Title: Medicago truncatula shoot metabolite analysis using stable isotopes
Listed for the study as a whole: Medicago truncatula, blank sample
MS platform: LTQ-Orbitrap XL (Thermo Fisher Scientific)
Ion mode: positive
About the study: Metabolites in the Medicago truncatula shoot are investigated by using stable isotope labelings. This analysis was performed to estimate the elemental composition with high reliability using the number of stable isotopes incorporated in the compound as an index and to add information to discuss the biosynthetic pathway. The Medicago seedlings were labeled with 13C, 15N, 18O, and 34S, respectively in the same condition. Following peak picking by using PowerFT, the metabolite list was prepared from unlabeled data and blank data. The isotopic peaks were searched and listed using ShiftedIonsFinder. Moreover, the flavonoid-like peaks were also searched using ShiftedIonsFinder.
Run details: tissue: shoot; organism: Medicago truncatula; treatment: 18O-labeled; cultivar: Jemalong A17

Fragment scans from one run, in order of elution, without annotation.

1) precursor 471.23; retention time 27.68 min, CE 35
167.02 (9)
222.37 (9)
223.04 (29)
231.20 (5)
249.07 (6)
345.02 (11)
363.04 (34)
379.02 (42)
380.15 (11)
380.94 (43)
396.46 (42)
397.13 (93)
414.22 (11)
415.06 (27)
435.11 (7)
451.59 (8)
452.26 (20)
452.90 (100)

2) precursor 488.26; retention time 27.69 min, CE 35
363.05 (5)
380.29 (5)
381.07 (24)
396.95 (8)
443.36 (7)
452.89 (12)
470.17 (17)
470.90 (100)

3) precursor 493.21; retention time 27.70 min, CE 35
289.12 (100)
391.26 (6)
405.29 (23)
419.19 (5)
435.23 (21)

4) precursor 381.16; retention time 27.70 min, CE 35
113.04 (8)
132.95 (10)
231.19 (7)
248.95 (13)
293.32 (5)
319.34 (4)
323.29 (8)
335.25 (5)
345.17 (11)
349.24 (5)
360.32 (6)
361.32 (7)
363.06 (100)

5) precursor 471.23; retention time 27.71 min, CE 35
185.20 (11)
362.65 (11)
364.04 (12)
368.29 (21)
371.04 (10)
380.42 (15)
386.41 (10)
398.02 (18)
412.29 (11)
413.61 (9)
415.70 (18)
428.32 (29)
430.54 (10)
436.16 (10)
442.17 (9)
452.01 (30)
453.95 (100)
463.10 (26)

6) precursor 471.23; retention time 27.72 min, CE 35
166.96 (10)
222.28 (5)
222.95 (34)
248.99 (7)
345.04 (9)
362.96 (41)
379.06 (37)
380.86 (56)
396.38 (34)
397.01 (85)
414.22 (9)
414.96 (32)
435.19 (6)
451.45 (9)
452.20 (13)
452.89 (100)

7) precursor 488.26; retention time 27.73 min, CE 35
222.92 (5)
363.15 (5)
380.20 (5)
380.99 (28)
396.88 (6)
414.83 (4)
452.98 (14)
470.33 (31)
470.94 (100)

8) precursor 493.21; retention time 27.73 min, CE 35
287.12 (4)
289.11 (100)
391.30 (7)
405.26 (23)
419.17 (4)
435.23 (20)

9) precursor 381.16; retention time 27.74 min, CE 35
113.08 (6)
133.08 (16)
209.15 (7)
213.04 (6)
231.12 (14)
248.96 (37)
309.66 (6)
321.32 (8)
323.28 (10)
335.13 (6)
336.24 (6)
337.30 (5)
344.52 (5)
345.18 (20)
360.54 (5)
361.46 (8)
362.62 (39)
363.31 (100)

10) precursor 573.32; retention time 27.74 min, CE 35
201.18 (7)
213.26 (5)
227.36 (7)
269.27 (23)
287.36 (35)
305.22 (71)
307.21 (23)
325.06 (36)
413.35 (5)
493.20 (7)
517.14 (7)
519.04 (11)
529.36 (16)
535.20 (16)
537.17 (32)
553.09 (12)
554.46 (35)
555.15 (100)

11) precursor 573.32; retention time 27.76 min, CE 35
201.21 (7)
269.31 (22)
287.24 (37)
289.43 (6)
305.18 (100)
307.26 (20)
325.07 (41)
393.23 (4)
499.30 (4)
517.29 (9)
519.12 (8)
535.25 (13)
537.07 (39)
552.50 (6)
553.21 (15)
554.45 (22)
555.07 (95)

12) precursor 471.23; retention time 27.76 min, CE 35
222.99 (29)
231.16 (7)
249.02 (8)
275.24 (11)
345.00 (11)
361.14 (7)
362.36 (6)
363.11 (33)
367.36 (9)
379.24 (26)
380.89 (53)
396.58 (30)
397.19 (45)
414.79 (34)
425.29 (8)
427.36 (55)
435.27 (14)
452.98 (100)

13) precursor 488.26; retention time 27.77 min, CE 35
363.09 (5)
380.87 (26)
414.63 (4)
452.97 (13)
470.29 (32)
470.99 (100)

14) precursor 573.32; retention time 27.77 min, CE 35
288.24 (13)
306.08 (22)
325.44 (18)
326.40 (14)
333.11 (25)
351.22 (43)
375.25 (28)
417.09 (16)
435.17 (18)
458.87 (17)
521.23 (100)
531.32 (22)
538.30 (14)
542.20 (47)
556.07 (89)
556.83 (19)
557.44 (22)
564.69 (13)

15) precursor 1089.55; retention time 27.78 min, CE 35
433.20 (33)
623.16 (19)
624.83 (23)
642.29 (41)
661.42 (21)
692.57 (33)
729.50 (23)
731.69 (26)
750.97 (29)
781.29 (43)
811.31 (35)
893.52 (54)
1014.07 (37)
1018.93 (60)
1045.12 (86)
1045.89 (19)
1069.27 (29)
1071.56 (100)

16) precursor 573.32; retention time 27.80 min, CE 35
201.13 (6)
213.16 (6)
269.24 (23)
287.24 (36)
289.32 (7)
305.22 (100)
306.29 (7)
307.26 (22)
325.06 (32)
499.34 (5)
517.23 (10)
519.24 (8)
535.28 (15)
536.56 (10)
537.22 (34)
553.07 (18)
554.46 (32)
555.21 (87)

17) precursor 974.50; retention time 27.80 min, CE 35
421.56 (9)
439.19 (30)
457.35 (100)
503.19 (40)
519.57 (9)
520.58 (8)
566.96 (25)
598.85 (8)
603.16 (29)
613.15 (9)
615.11 (16)
631.40 (12)
649.00 (65)
679.21 (15)
695.52 (12)
696.41 (13)
806.91 (15)
825.23 (8)

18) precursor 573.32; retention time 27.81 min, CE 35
305.27 (12)
306.26 (12)
325.29 (15)
333.30 (24)
351.17 (34)
375.26 (34)
399.25 (10)
417.18 (24)
435.30 (19)
501.14 (10)
503.17 (19)
521.11 (100)
529.59 (9)
538.01 (21)
538.96 (17)
542.43 (23)
554.17 (22)
555.82 (58)

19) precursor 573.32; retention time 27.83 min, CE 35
201.26 (8)
213.32 (4)
269.32 (22)
271.25 (4)
287.27 (40)
289.26 (9)
305.19 (100)
307.31 (18)
325.08 (40)
392.99 (5)
517.32 (8)
519.19 (7)
535.19 (15)
536.54 (10)
537.28 (32)
553.06 (17)
554.40 (18)
555.10 (94)

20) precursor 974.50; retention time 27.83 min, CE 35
393.44 (6)
439.17 (17)
456.65 (14)
457.31 (100)
485.15 (9)
503.10 (41)
567.13 (21)
603.14 (36)
612.70 (14)
615.30 (9)
631.42 (24)
632.79 (14)
648.47 (10)
649.25 (46)
661.01 (9)
678.96 (24)
807.09 (9)
824.76 (17)

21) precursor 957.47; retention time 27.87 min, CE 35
411.10 (39)
426.51 (59)
427.34 (39)
443.15 (29)
507.00 (46)
581.45 (19)
614.74 (15)
622.93 (24)
679.65 (40)
719.52 (14)
730.44 (41)
883.09 (19)
884.59 (37)
904.99 (33)
913.18 (100)
913.85 (38)
918.92 (32)
939.86 (27)

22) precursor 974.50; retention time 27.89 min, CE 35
393.42 (12)
421.32 (11)
439.42 (15)
457.26 (100)
485.23 (18)
503.08 (35)
567.24 (19)
602.80 (20)
615.15 (12)
631.38 (17)
632.67 (13)
649.04 (58)
661.12 (9)
678.35 (11)
679.16 (9)
695.48 (15)
824.56 (13)
956.19 (9)

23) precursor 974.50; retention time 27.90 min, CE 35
411.36 (5)
421.40 (6)
439.34 (17)
456.61 (11)
457.21 (100)
485.03 (11)
503.10 (31)
567.12 (21)
603.22 (22)
613.00 (9)
615.26 (13)
631.42 (12)
632.92 (10)
649.02 (70)
661.23 (5)
678.37 (6)
679.02 (12)
825.04 (12)

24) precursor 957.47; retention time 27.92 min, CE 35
425.79 (31)
443.31 (33)
503.28 (36)
562.98 (33)
583.80 (28)
747.77 (39)
781.68 (39)
823.43 (33)
834.45 (72)
837.65 (26)
871.68 (28)
891.61 (29)
898.04 (44)
913.78 (85)
925.59 (48)
936.77 (26)
939.18 (64)
947.33 (100)

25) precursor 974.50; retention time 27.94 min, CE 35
439.23 (16)
457.21 (100)
485.07 (8)
503.03 (29)
567.11 (17)
603.00 (23)
612.95 (7)
615.14 (17)
631.43 (12)
632.94 (9)
648.40 (7)
649.13 (56)
661.00 (8)
678.44 (7)
679.04 (9)
695.46 (5)
697.51 (6)
824.95 (12)

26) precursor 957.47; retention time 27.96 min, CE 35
443.25 (58)
488.15 (39)
507.53 (32)
559.52 (52)
593.17 (36)
627.79 (41)
723.08 (33)
758.12 (48)
761.36 (34)
779.58 (44)
865.38 (32)
895.34 (57)
903.12 (100)
913.63 (93)
921.04 (53)
937.49 (67)
939.16 (59)
939.81 (32)

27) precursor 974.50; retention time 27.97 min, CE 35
439.31 (13)
457.23 (100)
465.15 (7)
503.29 (25)
567.09 (18)
602.61 (7)
603.22 (15)
613.19 (9)
615.15 (12)
631.34 (14)
632.89 (7)
649.05 (53)
661.01 (12)
679.09 (12)
695.63 (18)
696.71 (8)
697.57 (20)
824.90 (12)

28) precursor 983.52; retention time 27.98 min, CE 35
479.36 (17)
526.50 (12)
529.35 (14)
600.37 (15)
643.76 (15)
702.59 (15)
704.59 (21)
802.37 (18)
803.57 (16)
804.71 (31)
806.24 (100)
807.41 (47)
836.28 (16)
837.13 (23)
862.37 (23)
863.39 (24)
924.37 (12)
951.52 (16)

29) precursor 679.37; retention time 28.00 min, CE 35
415.39 (12)
439.03 (13)
457.15 (24)
503.11 (38)
517.44 (12)
547.32 (10)
556.29 (27)
557.13 (20)
593.19 (13)
615.36 (19)
633.44 (12)
635.36 (100)
643.33 (17)
647.22 (88)
659.43 (46)
660.58 (14)
661.21 (65)
662.38 (11)

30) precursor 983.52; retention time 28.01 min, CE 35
457.42 (16)
459.37 (37)
477.24 (28)
478.52 (21)
479.34 (33)
635.29 (21)
636.46 (11)
637.21 (33)
643.15 (13)
654.48 (11)
655.13 (31)
656.06 (22)
657.00 (44)
805.42 (15)
819.03 (13)
835.13 (82)
836.18 (57)
837.18 (100)
